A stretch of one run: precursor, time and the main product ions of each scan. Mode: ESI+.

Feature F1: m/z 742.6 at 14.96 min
<pre>
407.3	2;
449.3	12;
461.5	4;
639.5	11;
657.5	72;
675.5	100;
689.5	3;
707.5	3
</pre>

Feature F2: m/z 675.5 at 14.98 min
<pre>
265.1	4;
405.4	4;
407.3	2;
431.5	2;
449.3	11;
461.4	8;
487.5	2;
497.5	2;
515.4	7;
603.6	3;
621.6	12;
639.6	28;
657.6	100
</pre>

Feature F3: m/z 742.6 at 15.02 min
<pre>
407.4	2;
449.4	14;
461.4	5;
621.5	3;
639.5	12;
657.5	70;
675.5	100;
689.4	3;
707.2	3
</pre>

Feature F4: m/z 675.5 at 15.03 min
<pre>
265.1	4;
349.3	2;
387.3	3;
405.4	4;
447.4	2;
449.3	12;
461.4	11;
487.4	2;
515.4	10;
603.6	4;
621.6	11;
639.5	34;
657.5	100
</pre>

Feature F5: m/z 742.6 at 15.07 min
<pre>
449.4	14;
461.4	5;
639.6	13;
657.5	74;
675.5	100;
689.4	3;
707.4	2
</pre>

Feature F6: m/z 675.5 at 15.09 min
<pre>
265.1	5;
331.2	2;
387.4	2;
405.4	5;
431.4	2;
449.4	8;
461.4	6;
487.4	3;
497.5	2;
515.5	6;
603.5	4;
621.5	11;
639.6	26;
657.6	100
</pre>

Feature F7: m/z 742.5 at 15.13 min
<pre>
449.4	13;
461.4	4;
639.5	12;
657.5	69;
675.5	100;
689.5	3;
707.4	3
</pre>

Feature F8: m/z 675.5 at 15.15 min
<pre>
265.2	5;
331.3	4;
405.2	4;
449.4	9;
461.5	8;
497.5	2;
513.5	3;
515.5	5;
603.6	2;
621.6	14;
639.6	30;
657.6	100
</pre>

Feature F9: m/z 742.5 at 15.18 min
<pre>
449.4	14;
461.5	5;
621.5	2;
639.5	11;
657.5	73;
675.5	100;
689.4	3;
707.4	3
</pre>

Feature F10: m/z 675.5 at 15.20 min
<pre>
265.2	6;
387.4	2;
405.3	3;
449.4	11;
461.3	7;
515.4	7;
603.4	3;
621.6	15;
639.6	28;
657.5	100
</pre>

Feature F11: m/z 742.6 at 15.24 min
<pre>
407.4	2;
449.4	13;
461.4	4;
639.5	11;
657.5	65;
675.5	100;
689.4	3;
707.4	2
</pre>

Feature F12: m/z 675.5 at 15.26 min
<pre>
265.3	4;
349.2	2;
387.3	2;
405.3	3;
449.3	11;
461.3	6;
515.4	6;
603.4	5;
621.6	14;
639.5	31;
657.6	100
</pre>

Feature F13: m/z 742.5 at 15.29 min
<pre>
407.4	2;
449.3	13;
461.5	4;
639.6	11;
657.6	67;
675.5	100;
689.4	3;
707.4	3
</pre>

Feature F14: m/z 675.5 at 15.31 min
<pre>
265.2	4;
405.4	4;
449.4	13;
461.4	8;
497.4	2;
515.5	5;
603.6	3;
621.5	12;
639.5	30;
657.5	100
</pre>

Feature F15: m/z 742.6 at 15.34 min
<pre>
449.3	13;
461.5	4;
639.5	12;
657.6	65;
675.5	100;
689.5	4;
707.5	3
</pre>

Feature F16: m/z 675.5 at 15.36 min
<pre>
265.3	4;
331.3	3;
387.4	2;
405.4	5;
431.4	2;
447.4	2;
449.5	11;
461.5	6;
515.5	8;
603.5	4;
621.6	11;
639.6	33;
657.5	100
</pre>

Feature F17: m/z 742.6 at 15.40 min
<pre>
407.3	2;
449.4	14;
461.3	4;
621.5	3;
639.6	11;
657.5	69;
675.6	100;
689.5	3;
707.6	2
</pre>

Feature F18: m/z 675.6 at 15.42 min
<pre>
265.2	5;
331.2	3;
387.4	2;
405.4	4;
449.3	12;
461.4	8;
497.5	3;
515.5	8;
603.6	5;
621.6	8;
639.6	29;
657.6	100
</pre>

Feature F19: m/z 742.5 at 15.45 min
<pre>
449.3	13;
461.4	5;
621.5	2;
639.6	12;
657.5	74;
675.5	100;
689.5	4;
707.6	2
</pre>

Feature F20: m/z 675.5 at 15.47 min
<pre>
265.2	6;
349.4	2;
405.4	6;
431.5	3;
449.4	16;
461.5	8;
487.4	3;
497.4	3;
515.5	7;
603.6	3;
621.5	14;
639.6	35;
657.6	100
</pre>

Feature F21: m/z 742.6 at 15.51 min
<pre>
449.4	13;
461.3	5;
621.5	3;
639.5	11;
657.5	73;
675.5	100;
689.6	3;
707.5	2
</pre>

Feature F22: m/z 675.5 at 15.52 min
<pre>
265.3	4;
331.3	2;
349.3	3;
405.4	6;
449.3	11;
461.4	9;
497.5	3;
515.5	8;
531.4	3;
603.6	3;
621.5	9;
639.5	26;
657.6	100
</pre>

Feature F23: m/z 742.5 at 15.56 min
<pre>
407.4	2;
449.3	14;
461.4	5;
531.4	2;
621.5	2;
639.6	13;
657.5	72;
675.5	100;
689.5	5
</pre>

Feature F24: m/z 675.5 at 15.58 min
<pre>
265.3	3;
349.2	2;
387.3	2;
405.3	5;
449.4	11;
461.4	9;
515.3	6;
603.5	2;
621.5	12;
639.6	26;
657.5	100
</pre>

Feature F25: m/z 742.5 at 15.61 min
<pre>
407.3	3;
449.3	17;
461.4	5;
621.6	3;
639.5	12;
657.5	79;
675.5	100;
689.5	4
</pre>

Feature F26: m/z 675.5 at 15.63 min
<pre>
265.1	5;
387.4	3;
405.3	5;
431.4	2;
449.4	12;
461.5	11;
513.5	3;
515.5	7;
603.6	4;
621.5	12;
639.6	31;
657.6	100
</pre>

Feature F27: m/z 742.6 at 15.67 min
<pre>
449.4	16;
461.4	6;
621.6	3;
639.5	14;
657.5	77;
675.5	100;
689.5	4;
707.3	3
</pre>

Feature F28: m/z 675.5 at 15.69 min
<pre>
265.2	4;
349.3	2;
405.4	5;
449.4	10;
461.5	9;
515.4	6;
603.6	4;
621.6	11;
639.5	27;
657.5	100
</pre>

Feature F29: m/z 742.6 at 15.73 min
<pre>
407.4	2;
449.3	17;
461.4	5;
639.5	12;
657.5	78;
675.5	100;
689.5	4;
707.3	3
</pre>

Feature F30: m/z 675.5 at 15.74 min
<pre>
265.1	5;
349.2	2;
387.4	3;
405.5	5;
449.3	12;
461.4	10;
497.4	3;
515.5	7;
621.6	13;
639.6	28;
657.6	100
</pre>

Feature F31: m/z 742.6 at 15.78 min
<pre>
407.4	2;
449.3	16;
461.4	5;
621.6	3;
639.6	12;
657.5	75;
675.5	100;
689.4	4;
707.5	3
</pre>

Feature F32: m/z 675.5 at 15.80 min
<pre>
265.3	5;
331.3	2;
349.3	2;
387.4	2;
405.4	6;
431.4	2;
447.3	2;
449.4	12;
461.4	8;
497.5	2;
513.6	3;
515.5	6;
603.6	2;
621.5	11;
639.6	30;
657.5	100
</pre>

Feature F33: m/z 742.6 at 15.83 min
<pre>
349.3	2;
449.3	15;
461.4	5;
621.6	2;
639.6	11;
657.5	82;
675.5	100;
689.5	3;
707.4	2
</pre>

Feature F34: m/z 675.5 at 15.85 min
<pre>
265.2	5;
405.3	5;
449.3	10;
461.5	9;
487.4	2;
497.4	3;
515.5	8;
603.5	3;
621.6	13;
639.5	28;
657.5	100
</pre>

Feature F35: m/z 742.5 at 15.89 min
<pre>
349.3	2;
407.4	2;
449.4	16;
461.4	5;
639.5	12;
657.5	75;
675.5	100;
689.4	4;
707.5	2
</pre>

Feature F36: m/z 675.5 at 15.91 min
<pre>
265.2	4;
405.3	4;
449.3	14;
461.4	8;
515.5	6;
603.6	2;
621.6	11;
639.6	31;
657.5	100
</pre>

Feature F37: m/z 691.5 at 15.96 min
<pre>
217.2	9;
221.2	17;
233.3	16;
265.2	27;
277.2	100;
279.2	16;
299.3	24;
303.4	13;
305.3	10;
309.1	20;
321.2	47;
343.3	9;
353.2	14;
359.6	9;
387.2	10;
397.2	12;
441.3	10;
499.4	14;
515.4	17;
579.5	58;
603.5	24;
647.5	27
</pre>

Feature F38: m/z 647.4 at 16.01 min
<pre>
221.1	10;
233.2	19;
235.1	16;
253.2	8;
255.2	7;
265.1	13;
277.2	100;
279.2	14;
299.3	9;
303.3	12;
309.2	13;
321.2	37;
343.4	8;
353.3	13;
383.4	6;
447.5	8;
491.4	16;
515.5	10;
535.4	51;
559.5	34;
603.5	34;
629.4	6
</pre>

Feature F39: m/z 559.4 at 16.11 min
<pre>
175.0	5;
177.1	9;
209.1	6;
221.0	9;
233.3	16;
235.2	12;
253.1	7;
255.1	15;
265.1	7;
277.2	100;
279.2	7;
303.3	7;
309.2	7;
315.3	5;
321.3	19;
323.1	5;
359.2	14;
365.1	9;
403.3	11;
447.3	98;
471.4	14;
515.5	20
</pre>

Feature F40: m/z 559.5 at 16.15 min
<pre>
165.1	6;
173.1	4;
177.1	10;
209.1	6;
221.1	7;
233.2	9;
235.1	17;
253.1	6;
255.2	9;
259.4	5;
265.2	6;
277.3	100;
303.3	6;
309.1	5;
315.2	4;
321.2	20;
323.1	6;
359.3	18;
403.3	8;
447.4	84;
471.4	15;
515.5	15
</pre>

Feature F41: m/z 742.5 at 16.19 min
<pre>
407.4	2;
449.4	15;
461.4	5;
621.7	2;
639.6	12;
657.5	73;
675.5	100;
689.4	4;
707.5	2
</pre>

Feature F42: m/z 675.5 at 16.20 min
<pre>
265.3	5;
331.4	4;
349.3	2;
405.4	6;
413.3	2;
449.3	10;
461.5	9;
487.4	3;
497.4	2;
515.5	7;
603.6	3;
621.6	10;
639.6	28;
657.6	100
</pre>

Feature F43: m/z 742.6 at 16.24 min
<pre>
407.4	2;
449.3	16;
461.4	5;
639.6	12;
657.5	73;
675.5	100;
689.6	3;
707.4	3
</pre>

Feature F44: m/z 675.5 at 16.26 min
<pre>
265.1	5;
331.3	2;
405.3	5;
449.3	10;
461.4	7;
515.4	9;
603.7	3;
621.5	12;
639.5	30;
657.5	100
</pre>

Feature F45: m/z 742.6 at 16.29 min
<pre>
407.3	2;
449.3	14;
461.4	5;
621.5	2;
639.6	11;
657.5	69;
675.5	100;
689.5	3;
707.4	2
</pre>

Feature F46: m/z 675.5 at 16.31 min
<pre>
265.2	5;
405.3	3;
449.3	12;
461.5	9;
497.3	2;
515.4	9;
603.6	3;
621.6	13;
639.6	36;
657.5	100
</pre>

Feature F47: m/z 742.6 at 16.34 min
<pre>
449.4	16;
461.3	4;
621.6	3;
639.5	10;
657.5	74;
675.5	100;
689.4	4;
707.3	2
</pre>

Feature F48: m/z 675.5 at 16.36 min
<pre>
265.2	4;
349.2	3;
387.4	2;
405.3	5;
449.4	10;
461.4	9;
487.5	2;
515.4	5;
603.5	5;
621.5	12;
639.5	28;
657.6	100
</pre>

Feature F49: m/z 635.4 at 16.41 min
<pre>
219.2	20;
221.0	45;
223.0	10;
265.2	62;
283.1	21;
307.1	9;
309.3	100;
311.1	8;
327.2	23;
353.2	35;
355.3	11;
371.2	12;
397.3	50;
415.3	16;
441.4	18;
459.4	22;
485.4	21;
503.4	37;
529.5	48;
547.5	88;
591.5	99;
617.5	9
</pre>

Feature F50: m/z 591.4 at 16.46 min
<pre>
175.0	7;
177.0	54;
201.3	8;
219.1	11;
221.1	69;
223.1	8;
265.2	45;
267.3	18;
283.2	11;
309.3	42;
311.3	13;
327.2	9;
353.2	35;
371.2	29;
397.2	40;
415.4	5;
441.3	17;
459.4	31;
485.2	15;
503.5	71;
547.4	100;
573.3	28
</pre>

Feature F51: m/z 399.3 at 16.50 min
<pre>
130.8	2;
159.0	40;
173.1	2;
175.0	14;
177.1	7;
189.2	4;
199.1	10;
217.1	100;
219.0	2;
235.2	12;
277.1	46;
281.1	5;
321.3	2;
339.3	9;
357.1	3
</pre>

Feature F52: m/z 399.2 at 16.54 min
<pre>
145.0	2;
159.1	38;
175.0	11;
177.0	5;
189.1	5;
199.1	8;
217.1	100;
235.2	8;
277.1	42;
281.2	6;
339.3	7;
357.2	3
</pre>

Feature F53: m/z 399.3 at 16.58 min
<pre>
145.0	3;
159.0	41;
175.0	12;
177.0	6;
189.1	6;
199.1	9;
217.2	100;
235.2	10;
277.1	43;
281.1	5;
339.2	8;
357.3	3
</pre>

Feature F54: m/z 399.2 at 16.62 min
<pre>
131.0	2;
157.0	2;
159.0	39;
173.2	2;
175.0	13;
177.0	7;
189.1	5;
199.2	9;
217.1	100;
235.1	9;
277.1	43;
281.2	6;
321.3	2;
339.3	8;
357.1	3
</pre>

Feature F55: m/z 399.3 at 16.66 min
<pre>
159.0	40;
175.1	14;
177.0	7;
189.1	5;
199.1	11;
217.1	100;
235.2	9;
277.2	50;
281.2	6;
321.2	2;
339.2	8;
357.1	3
</pre>

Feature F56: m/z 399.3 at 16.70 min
<pre>
130.9	2;
159.0	39;
175.1	14;
177.1	7;
189.2	5;
199.1	11;
217.2	100;
219.0	3;
235.2	11;
277.1	47;
281.2	6;
339.2	8;
357.2	3
</pre>

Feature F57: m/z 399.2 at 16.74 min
<pre>
144.9	2;
159.0	42;
173.0	2;
175.1	15;
177.0	6;
189.2	5;
199.1	10;
217.1	100;
219.0	3;
235.2	9;
277.2	49;
281.1	6;
339.2	8;
357.2	3
</pre>

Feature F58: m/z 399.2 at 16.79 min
<pre>
159.1	41;
175.0	12;
177.0	7;
189.1	6;
199.2	10;
217.1	100;
219.0	3;
235.1	9;
277.1	44;
281.2	5;
321.2	2;
339.3	8;
357.1	3
</pre>

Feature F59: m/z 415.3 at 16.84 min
<pre>
131.0	6;
133.0	100;
175.0	5;
177.0	88;
221.1	56;
223.2	6;
239.2	11;
265.2	34;
283.3	14;
309.2	30;
327.2	56;
352.8	4;
353.4	5;
371.3	75;
397.3	20
</pre>

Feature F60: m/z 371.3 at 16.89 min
<pre>
130.8	3;
132.9	95;
175.1	4;
177.0	100;
195.1	4;
221.1	28;
239.2	5;
265.1	31;
283.2	48;
309.1	6;
327.2	44;
353.2	22
</pre>

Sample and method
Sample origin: Celastrus orbiculatus
Acquired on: Thermo LTQ
Project: 20200424 Celastrace orbiculatus CBNU
